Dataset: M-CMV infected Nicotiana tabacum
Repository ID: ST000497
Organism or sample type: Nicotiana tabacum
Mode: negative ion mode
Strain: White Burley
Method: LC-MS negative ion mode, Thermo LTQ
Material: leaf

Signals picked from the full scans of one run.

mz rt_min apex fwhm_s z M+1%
587.2 4.15 1.1e3 3 - -
515.5 4.15 8.0e2 8 - -
400.8 4.15 7.2e2 3 - -
333.3 4.15 7.2e2 2 - -
576.4 4.15 6.7e2 13 - -
725.5 4.15 6.6e2 4 - -
472.4 4.16 3.5e3 3 - -
311.3 4.16 3.1e3 2 - -
850.4 4.16 1.9e3 4 1 56
549.7 4.16 8.5e2 5 - -
367.2 4.16 2.1e3 3 - -
843.5 4.16 2.1e3 2 1 32
218.1 4.16 1.3e3 6 - -
569.1 4.16 1.3e3 4 - -
239.2 4.16 1.1e3 1 - -
368.2 4.16 1.0e3 5 - -
852.4 4.16 9.8e2 4 - -
465.4 4.16 7.9e2 3 - -
617.5 4.16 7.6e2 4 - -
545.4 4.16 7.6e2 6 - -
888.2 4.16 7.0e2 6 - -
204.2 4.17 4.7e3 2 - -
316.4 4.17 3.5e3 2 - -
111.2 4.17 2.8e3 16 - -
220.1 4.17 1.7e3 3 - -
388.4 4.17 1.1e3 4 - -
866.8 4.17 8.8e2 3 - -
690.3 4.17 6.6e2 3 - -
341.1 4.18 6.0e3 2 - -
106.4 4.18 5.1e3 3 - -
365.1 4.18 3.4e3 3 - -
389.4 4.18 2.0e3 3 - -
584.5 4.18 9.0e2 2 - -
425.2 4.18 8.6e2 6 - -
495.1 4.18 7.5e2 1 - -
845.7 4.18 7.3e2 3 - -
411.0 4.19 5.9e3 3 1 38
657.3 4.19 2.0e3 4 - -
699.4 4.19 1.8e3 2 1 52
390.3 4.19 1.8e3 3 - -
